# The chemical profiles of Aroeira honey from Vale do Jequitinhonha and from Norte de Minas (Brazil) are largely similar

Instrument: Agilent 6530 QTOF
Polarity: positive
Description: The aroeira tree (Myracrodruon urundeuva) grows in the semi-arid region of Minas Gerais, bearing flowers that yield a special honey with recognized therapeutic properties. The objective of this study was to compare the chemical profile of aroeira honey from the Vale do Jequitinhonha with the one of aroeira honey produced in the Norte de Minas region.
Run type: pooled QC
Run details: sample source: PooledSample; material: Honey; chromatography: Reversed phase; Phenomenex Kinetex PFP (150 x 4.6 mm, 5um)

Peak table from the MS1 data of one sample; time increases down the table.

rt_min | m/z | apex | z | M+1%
10.73 | 369.146 | 3.6e3 | 1 | 34
10.73 | 265.053 | 3.3e3 | - | -
10.73 | 220.097 | 2.1e3 | - | -
10.73 | 134.070 | 2.1e3 | - | -
10.73 | 119.048 | 1.9e3 | - | -
10.73 | 123.081 | 1.9e3 | - | -
10.73 | 564.360 | 1.5e3 | - | -
10.73 | 333.004 | 1.5e3 | - | -
10.73 | 245.076 | 1.4e3 | - | -
10.73 | 313.176 | 1.3e3 | - | -
10.73 | 286.976 | 1.3e3 | - | -
10.73 | 547.331 | 1.2e3 | - | -
10.73 | 292.986 | 1.1e3 | - | -
10.74 | 161.059 | 3.0e3 | - | -
10.74 | 179.069 | 2.7e3 | - | -
10.74 | 453.085 | 1.7e3 | - | -
10.74 | 318.160 | 1.5e3 | - | -
10.74 | 221.094 | 1.4e3 | - | -
10.74 | 107.048 | 1.1e3 | - | -
10.74 | 130.027 | 1.1e3 | - | -
10.74 | 203.085 | 1.1e3 | - | -
10.75 | 105.069 | 3.6e3 | - | -
10.75 | 103.054 | 1.8e3 | - | -
10.75 | 118.041 | 1.6e3 | - | -
10.76 | 179.142 | 3.1e3 | - | -
10.76 | 324.136 | 1.7e3 | - | -
10.76 | 190.025 | 1.2e3 | - | -
10.77 | 223.091 | 2.1e3 | - | -
10.77 | 213.043 | 1.5e3 | - | -
10.77 | 211.028 | 1.3e3 | - | -
10.77 | 189.065 | 2.1e3 | - | -
10.77 | 373.183 | 2.0e3 | - | -
10.77 | 149.075 | 1.8e3 | - | -
10.77 | 211.025 | 1.3e3 | - | -
10.77 | 159.082 | 1.2e3 | - | -
10.77 | 311.104 | 1.2e3 | - | -
10.78 | 158.059 | 3.2e3 | - | -
10.79 | 120.080 | 2.4e3 | - | -
10.79 | 176.069 | 1.8e3 | - | -
10.79 | 293.131 | 1.1e3 | - | -
10.79 | 260.023 | 1.1e3 | - | -
10.80 | 363.129 | 3.6e3 | - | -
10.80 | 118.064 | 3.5e3 | - | -
10.80 | 297.239 | 2.5e3 | - | -
10.80 | 165.054 | 2.1e3 | - | -
10.80 | 223.095 | 2.0e3 | - | -
10.80 | 303.147 | 1.5e3 | - | -
10.80 | 346.128 | 1.2e3 | - | -
10.80 | 280.095 | 1.1e3 | - | -
10.81 | 247.094 | 1.8e3 | - | -
10.81 | 371.127 | 1.7e3 | - | -
10.81 | 365.112 | 1.3e3 | - | -
10.81 | 147.080 | 1.2e3 | - | -
10.81 | 105.033 | 1.1e3 | - | -
10.81 | 179.105 | 1.1e3 | - | -
10.81 | 244.126 | 1.1e3 | - | -
10.83 | 285.123 | 2.2e3 | - | -
10.83 | 244.940 | 2.0e3 | - | -
10.83 | 265.104 | 1.5e3 | - | -
10.83 | 348.087 | 1.1e3 | - | -
10.83 | 150.090 | 4.0e3 | - | -
10.83 | 137.095 | 2.4e3 | - | -
10.83 | 109.065 | 2.1e3 | - | -
10.83 | 145.074 | 2.0e3 | - | -
10.83 | 119.085 | 1.6e3 | - | -
10.83 | 196.095 | 1.4e3 | - | -
10.84 | 203.052 | 5.1e3 | - | -
10.84 | 307.085 | 3.0e3 | - | -
10.84 | 371.165 | 2.5e3 | - | -
10.84 | 303.142 | 1.3e3 | - | -
10.84 | 260.089 | 1.1e3 | - | -
10.84 | 271.152 | 1.1e3 | - | -
10.84 | 268.063 | 1.1e3 | - | -
10.85 | 209.114 | 2.9e3 | - | -
10.85 | 163.112 | 2.3e3 | - | -
10.85 | 139.074 | 2.3e3 | - | -
10.85 | 195.137 | 1.8e3 | - | -
10.85 | 181.122 | 1.7e3 | - | -
10.85 | 943.995 | 1.5e3 | - | -
10.85 | 271.148 | 1.1e3 | - | -
10.86 | 111.080 | 3.7e3 | - | -
10.86 | 135.115 | 3.1e3 | - | -
10.86 | 177.126 | 3.0e3 | - | -
10.86 | 187.110 | 2.0e3 | - | -
10.86 | 126.967 | 1.2e3 | - | -
10.86 | 145.100 | 1.2e3 | - | -
10.86 | 159.117 | 1.1e3 | - | -
10.87 | 308.088 | 1.3e3 | - | -
10.87 | 268.116 | 1.2e3 | - | -
10.87 | 400.217 | 1.2e3 | - | -
10.88 | 261.123 | 1.7e3 | - | -
10.88 | 271.113 | 1.7e3 | - | -
10.88 | 268.113 | 1.4e3 | - | -
10.88 | 291.115 | 1.2e3 | - | -
10.88 | 348.081 | 1.1e3 | - | -
10.88 | 134.891 | 1.6e3 | - | -
10.88 | 305.156 | 1.0e3 | - | -
10.89 | 387.157 | 1.6e3 | - | -
10.89 | 407.132 | 1.3e3 | - | -
10.90 | 365.115 | 4.3e3 | - | -
10.90 | 345.152 | 2.5e3 | - | -
10.90 | 217.047 | 1.5e3 | - | -
10.90 | 278.079 | 1.4e3 | - | -
10.90 | 277.103 | 1.1e3 | - | -
10.90 | 349.173 | 1.0e3 | - | -
10.91 | 352.211 | 3.5e3 | - | -
10.91 | 195.099 | 2.3e3 | - | -
10.91 | 265.104 | 2.1e3 | - | -
10.91 | 136.111 | 1.5e3 | - | -
10.92 | 175.005 | 2.3e3 | - | -
10.92 | 401.119 | 1.9e3 | - | -
10.92 | 241.103 | 1.4e3 | - | -
10.93 | 372.216 | 2.5e3 | - | -
10.93 | 186.147 | 2.3e3 | - | -
10.93 | 253.103 | 2.1e3 | - | -
10.93 | 149.095 | 1.8e3 | - | -
10.93 | 363.167 | 1.7e3 | - | -
10.93 | 150.124 | 1.5e3 | - | -
10.93 | 334.151 | 1.2e3 | - | -
10.93 | 139.109 | 1.1e3 | - | -
10.94 | 439.186 | 3.4e3 | 1 | 29
10.94 | 335.100 | 2.6e3 | - | -
10.94 | 399.145 | 1.6e3 | - | -
10.94 | 347.163 | 1.3e3 | - | -
10.94 | 221.043 | 1.2e3 | - | -
10.94 | 504.298 | 1.8e3 | - | -
10.94 | 131.084 | 1.4e3 | - | -
10.94 | 112.990 | 1.3e3 | - | -
10.94 | 201.123 | 1.2e3 | - | -
10.94 | 167.034 | 1.2e3 | - | -
10.94 | 249.045 | 1.1e3 | - | -
10.94 | 273.098 | 1.1e3 | - | -
10.94 | 244.124 | 1.1e3 | - | -
10.95 | 347.202 | 3.3e3 | - | -
10.95 | 333.159 | 2.5e3 | - | -
10.95 | 483.176 | 1.6e3 | - | -
10.95 | 251.058 | 1.2e3 | - | -
10.96 | 613.341 | 4.8e3 | - | -
10.96 | 149.055 | 1.9e3 | - | -
10.96 | 221.116 | 1.3e3 | - | -
10.96 | 112.006 | 1.1e3 | - | -
10.97 | 318.164 | 3.0e3 | - | -
10.97 | 327.144 | 2.6e3 | 1 | 24
10.97 | 309.129 | 1.7e3 | - | -
10.97 | 326.149 | 1.7e3 | - | -
10.97 | 283.113 | 1.6e3 | - | -
10.97 | 239.124 | 1.6e3 | - | -
10.97 | 344.134 | 1.6e3 | - | -
10.97 | 409.089 | 1.3e3 | - | -
10.97 | 111.088 | 1.3e3 | - | -
10.98 | 193.049 | 1.8e3 | - | -
10.98 | 293.128 | 1.7e3 | - | -
10.98 | 326.145 | 1.7e3 | - | -
10.98 | 227.104 | 1.3e3 | - | -
10.98 | 282.113 | 1.1e3 | - | -
10.98 | 203.102 | 1.1e3 | - | -
10.99 | 238.122 | 3.5e3 | - | -
10.99 | 325.104 | 3.2e3 | - | -
10.99 | 376.082 | 1.7e3 | - | -
10.99 | 233.117 | 1.6e3 | - | -
10.99 | 614.343 | 1.4e3 | - | -
10.99 | 279.116 | 1.3e3 | - | -
10.99 | 308.090 | 1.2e3 | - | -
10.99 | 271.112 | 1.2e3 | - | -
10.99 | 203.106 | 1.6e3 | - | -
10.99 | 205.083 | 1.4e3 | - | -
10.99 | 360.175 | 1.4e3 | - | -
10.99 | 349.187 | 1.1e3 | - | -
10.99 | 295.189 | 1.1e3 | - | -
10.99 | 489.071 | 1.1e3 | - | -
11.00 | 149.058 | 2.2e3 | - | -
11.00 | 315.154 | 1.9e3 | - | -
11.00 | 360.110 | 1.8e3 | - | -
11.00 | 268.062 | 1.5e3 | - | -
11.00 | 167.106 | 1.5e3 | - | -
11.00 | 331.108 | 1.3e3 | - | -
11.00 | 110.067 | 1.2e3 | - | -
11.00 | 348.086 | 1.1e3 | - | -
11.00 | 241.069 | 1.1e3 | - | -
11.00 | 199.111 | 1.1e3 | - | -
11.01 | 187.085 | 2.3e3 | - | -
11.01 | 109.068 | 1.3e3 | - | -
11.01 | 295.147 | 1.3e3 | - | -
11.01 | 441.800 | 1.3e3 | - | -
11.02 | 427.100 | 3.0e3 | - | -
11.02 | 308.085 | 1.4e3 | - | -
11.02 | 453.341 | 1.3e3 | - | -
11.03 | 321.129 | 3.9e3 | 1 | 24
11.03 | 189.129 | 1.6e3 | - | -
11.03 | 475.325 | 1.4e3 | - | -
11.03 | 147.113 | 1.3e3 | - | -
11.04 | 327.137 | 1.9e3 | - | -
11.04 | 121.099 | 1.4e3 | - | -
11.04 | 188.070 | 1.3e3 | - | -
11.04 | 134.890 | 1.3e3 | - | -
11.04 | 139.111 | 3.4e3 | - | -
11.04 | 217.045 | 1.3e3 | - | -
11.04 | 369.060 | 1.2e3 | - | -
11.04 | 275.115 | 1.2e3 | - | -
11.05 | 129.068 | 2.0e3 | - | -
